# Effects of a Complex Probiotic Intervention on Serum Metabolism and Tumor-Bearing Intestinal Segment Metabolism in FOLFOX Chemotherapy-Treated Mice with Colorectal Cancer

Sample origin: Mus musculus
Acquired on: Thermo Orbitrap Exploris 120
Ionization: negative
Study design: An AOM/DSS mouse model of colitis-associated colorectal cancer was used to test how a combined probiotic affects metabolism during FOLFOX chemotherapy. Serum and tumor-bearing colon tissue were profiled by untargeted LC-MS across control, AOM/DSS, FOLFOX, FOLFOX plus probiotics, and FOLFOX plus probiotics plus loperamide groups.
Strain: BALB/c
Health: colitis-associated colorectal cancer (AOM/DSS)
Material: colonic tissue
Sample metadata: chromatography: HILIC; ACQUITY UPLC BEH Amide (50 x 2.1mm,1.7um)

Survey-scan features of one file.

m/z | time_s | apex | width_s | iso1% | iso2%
327.062 | 175 | 6.9e5 | 3 | - | -
322.077 | 175 | 6.4e5 | 3 | - | -
343.036 | 175 | 6.0e5 | 4 | - | -
278.043 | 175 | 4.4e5 | 3 | - | -
167.020 | 175 | 4.4e5 | 8 | - | -
338.055 | 175 | 3.9e5 | 3 | - | -
265.043 | 175 | 3.5e5 | 3 | - | -
244.077 | 175 | 1.9e5 | 5 | - | -
163.039 | 175 | 1.9e5 | 3 | - | -
425.039 | 175 | 1.8e5 | 3 | - | -
218.022 | 175 | 1.8e5 | 3 | - | -
491.154 | 175 | 1.8e5 | 3 | - | -
281.017 | 175 | 1.7e5 | 3 | - | -
485.050 | 175 | 1.6e5 | 3 | - | -
420.057 | 175 | 1.5e5 | 3 | - | -
329.027 | 175 | 1.5e5 | 4 | - | -
304.150 | 175 | 1.5e5 | 7 | - | -
409.065 | 175 | 1.4e5 | 3 | - | -
202.048 | 175 | 1.4e5 | 3 | - | -
283.028 | 176 | 4.7e5 | 6 | 17 | 13
359.013 | 176 | 3.2e5 | 6 | 22 | -
203.999 | 176 | 3.0e5 | 6 | - | -
230.114 | 176 | 2.2e5 | 3 | - | -
381.006 | 176 | 1.5e5 | 5 | - | -
219.977 | 177 | 4.6e5 | 6 | - | -
174.992 | 177 | 2.5e5 | 7 | - | -
247.093 | 177 | 1.6e6 | 3 | - | -
244.129 | 177 | 9.5e5 | 3 | - | -
111.020 | 177 | 9.0e5 | 4 | - | -
238.049 | 177 | 6.1e5 | 3 | - | -
318.130 | 177 | 4.4e5 | 3 | - | -
199.072 | 177 | 2.8e5 | 3 | - | -
352.056 | 177 | 2.3e5 | 4 | - | -
443.114 | 177 | 2.1e5 | 5 | - | -
243.061 | 177 | 1.9e5 | 3 | - | -
237.087 | 177 | 1.8e5 | 3 | - | -
203.067 | 177 | 1.4e5 | 4 | - | -
256.067 | 178 | 1.6e6 | 3 | - | -
135.029 | 178 | 9.9e5 | 7 | 4 | -
236.004 | 178 | 8.2e5 | 8 | - | -
329.102 | 178 | 7.8e5 | 3 | - | -
272.044 | 178 | 5.8e5 | 3 | - | -
316.088 | 178 | 5.6e5 | 3 | - | -
173.093 | 178 | 5.3e5 | 3 | - | -
128.071 | 178 | 4.7e5 | 3 | - | -
224.067 | 178 | 4.4e5 | 5 | - | -
294.109 | 178 | 4.0e5 | 3 | - | -
253.030 | 178 | 2.9e5 | 8 | - | -
226.996 | 178 | 2.9e5 | 8 | - | -
143.991 | 178 | 2.8e5 | 5 | - | -
344.082 | 178 | 2.6e5 | 3 | - | -
354.045 | 178 | 2.5e5 | 3 | - | -
196.060 | 178 | 2.5e5 | 5 | - | -
236.052 | 178 | 2.3e5 | 6 | - | -
344.038 | 178 | 2.3e5 | 7 | - | -
215.128 | 178 | 2.0e5 | 3 | - | -
345.177 | 178 | 1.9e5 | 4 | - | -
245.077 | 178 | 1.7e5 | 7 | - | -
160.040 | 178 | 1.6e5 | 3 | - | -
125.900 | 178 | 1.4e5 | 61 | - | -
142.998 | 178 | 1.4e5 | 10 | - | -
283.067 | 179 | 8.6e5 | 3 | - | -
117.019 | 179 | 3.9e5 | 7 | - | -
370.021 | 179 | 1.5e5 | 3 | - | -
116.035 | 179 | 1.2e6 | 3 | - | -
75.008 | 179 | 1.0e6 | 11 | - | -
162.939 | 179 | 7.8e5 | 3 | - | -
155.020 | 180 | 1.2e6 | 3 | - | -
171.077 | 180 | 1.1e6 | 4 | - | -
208.072 | 180 | 7.7e5 | 2 | - | -
350.868 | 180 | 6.8e5 | 3 | - | -
154.037 | 180 | 6.5e5 | 9 | - | -
448.845 | 180 | 4.7e5 | 3 | - | -
134.047 | 180 | 2.5e5 | 2 | - | -
314.979 | 180 | 2.5e5 | 7 | - | -
191.046 | 180 | 1.9e5 | 2 | - | -
172.957 | 180 | 1.6e5 | 3 | - | -
212.032 | 181 | 1.8e6 | 3 | - | -
139.051 | 181 | 1.2e6 | 3 | - | -
407.174 | 181 | 1.2e6 | 3 | - | -
253.092 | 181 | 1.1e6 | 3 | - | -
214.048 | 181 | 9.0e5 | 5 | - | -
230.114 | 181 | 6.7e5 | 3 | - | -
299.003 | 181 | 5.1e5 | 12 | - | -
189.087 | 181 | 5.0e5 | 4 | - | -
99.008 | 181 | 5.0e5 | 9 | - | -
313.113 | 181 | 4.4e5 | 3 | - | -
407.985 | 181 | 4.1e5 | 3 | - | -
187.072 | 181 | 3.5e5 | 3 | - | -
262.092 | 181 | 2.8e5 | 5 | - | -
411.089 | 181 | 2.8e5 | 5 | - | -
172.985 | 181 | 2.3e5 | 5 | - | -
307.122 | 181 | 2.3e5 | 4 | - | -
214.012 | 181 | 2.1e5 | 3 | - | -
159.029 | 181 | 2.1e5 | 17 | - | -
233.029 | 181 | 1.8e5 | 15 | - | -
214.030 | 181 | 1.6e5 | 2 | - | -
148.040 | 181 | 1.6e5 | 7 | - | -
650.849 | 181 | 9.2e5 | 5 | 16 | 28
336.970 | 181 | 6.5e5 | 5 | - | -
187.001 | 181 | 5.5e5 | 5 | - | -
396.978 | 181 | 5.4e5 | 6 | 27 | 29
905.221 | 181 | 3.1e5 | 3 | 127 | -
835.270 | 181 | 3.1e5 | 3 | - | -
1003.195 | 181 | 2.9e5 | 3 | 170 | -
246.020 | 181 | 2.6e5 | 4 | - | -
804.753 | 181 | 2.5e5 | 4 | - | -
238.993 | 181 | 2.5e5 | 6 | - | -
401.208 | 181 | 2.4e5 | 5 | - | -
228.063 | 181 | 2.2e5 | 5 | - | -
789.760 | 181 | 2.1e5 | 3 | - | -
592.932 | 181 | 1.9e5 | 7 | - | -
410.001 | 181 | 1.7e5 | 3 | - | -
391.151 | 181 | 1.6e5 | 4 | - | -
838.250 | 181 | 1.5e5 | 5 | - | -
381.240 | 181 | 1.4e5 | 5 | - | -
842.827 | 182 | 1.7e6 | 3 | - | -
980.739 | 182 | 1.4e6 | 3 | 47 | 94
454.917 | 182 | 1.4e6 | 3 | - | -
604.863 | 182 | 1.3e6 | 5 | 16 | 41
736.792 | 182 | 1.3e6 | 3 | 74 | 43
552.894 | 182 | 1.1e6 | 3 | - | -
844.826 | 182 | 1.0e6 | 3 | - | -
452.899 | 182 | 8.5e5 | 5 | - | -
436.904 | 182 | 8.5e5 | 3 | - | -
835.764 | 182 | 8.2e5 | 3 | 65 | -
1080.707 | 182 | 8.1e5 | 3 | - | -
834.769 | 182 | 8.1e5 | 3 | - | -
434.946 | 182 | 7.6e5 | 5 | - | -
885.748 | 182 | 7.5e5 | 4 | 85 | -
735.797 | 182 | 7.3e5 | 3 | - | -
356.939 | 182 | 7.3e5 | 3 | - | -
338.928 | 182 | 6.7e5 | 4 | - | -
940.803 | 182 | 6.7e5 | 3 | - | -
953.710 | 182 | 6.2e5 | 3 | 74 | 58
1001.703 | 182 | 6.1e5 | 3 | 87 | 82
1078.715 | 182 | 6.0e5 | 3 | - | -
903.726 | 182 | 5.9e5 | 3 | - | -
1051.686 | 182 | 5.6e5 | 3 | 91 | 43
532.923 | 182 | 5.4e5 | 4 | - | -
952.713 | 182 | 5.4e5 | 3 | - | -
855.732 | 182 | 5.2e5 | 5 | 60 | -
854.737 | 182 | 5.1e5 | 3 | - | -
534.881 | 182 | 5.0e5 | 3 | - | -
494.955 | 182 | 4.5e5 | 6 | 24 | 39
833.774 | 182 | 4.5e5 | 3 | - | -
1050.691 | 182 | 4.4e5 | 3 | - | -
1101.669 | 182 | 4.4e5 | 3 | - | -
690.805 | 182 | 4.2e5 | 3 | - | -
737.294 | 182 | 3.4e5 | 3 | - | -
933.744 | 182 | 3.4e5 | 3 | - | -
786.282 | 182 | 3.3e5 | 3 | - | -
1102.658 | 182 | 3.3e5 | 3 | - | -
836.263 | 182 | 3.3e5 | 3 | 163 | -
379.224 | 182 | 3.1e5 | 6 | - | -
902.728 | 182 | 3.0e5 | 3 | - | -
853.741 | 182 | 2.9e5 | 3 | - | -
688.305 | 182 | 2.8e5 | 3 | - | -
1100.678 | 182 | 2.7e5 | 3 | - | -
736.299 | 182 | 2.6e5 | 3 | - | -
1140.612 | 182 | 2.5e5 | 3 | 72 | -
630.898 | 182 | 2.5e5 | 3 | - | -
510.932 | 182 | 2.4e5 | 6 | - | -
689.299 | 182 | 2.4e5 | 4 | - | -
953.212 | 182 | 2.4e5 | 3 | - | -
353.208 | 182 | 2.4e5 | 5 | - | -
412.906 | 182 | 2.4e5 | 4 | - | -
840.753 | 182 | 2.3e5 | 5 | - | -
904.225 | 182 | 2.2e5 | 3 | - | -
788.268 | 182 | 2.2e5 | 3 | - | -
436.944 | 182 | 2.1e5 | 4 | - | -
886.248 | 182 | 2.0e5 | 3 | - | -
666.803 | 182 | 2.0e5 | 4 | - | -
951.718 | 182 | 2.0e5 | 3 | - | -
438.901 | 182 | 1.9e5 | 3 | - | -
76.313 | 182 | 1.9e5 | 4 | - | -
132.946 | 182 | 1.9e5 | 5 | - | -
144.973 | 182 | 1.7e5 | 5 | - | -
534.921 | 182 | 1.6e5 | 3 | - | -
1070.661 | 182 | 1.6e5 | 3 | 102 | -
240.951 | 182 | 1.6e5 | 4 | - | -
1101.178 | 182 | 1.6e5 | 3 | - | -
1021.675 | 182 | 1.4e5 | 3 | - | -
550.875 | 183 | 1.1e6 | 6 | 27 | 48
787.768 | 183 | 7.0e5 | 5 | - | -
904.720 | 183 | 6.9e5 | 3 | 58 | 40
984.715 | 183 | 5.7e5 | 3 | 27 | -
806.742 | 183 | 4.2e5 | 5 | 73 | -
738.288 | 183 | 4.1e5 | 3 | 134 | -
805.748 | 183 | 4.0e5 | 5 | - | -
954.208 | 183 | 3.4e5 | 3 | 137 | -
1120.644 | 183 | 3.3e5 | 3 | 95 | 83
756.759 | 183 | 3.2e5 | 5 | 48 | -
412.955 | 183 | 3.0e5 | 7 | - | -
454.897 | 183 | 2.6e5 | 5 | - | -
1053.180 | 183 | 2.5e5 | 3 | 98 | -
755.765 | 183 | 2.4e5 | 4 | - | -
665.803 | 183 | 2.4e5 | 4 | - | -
1054.666 | 183 | 2.3e5 | 4 | - | -
97.978 | 183 | 2.3e5 | 5 | - | -
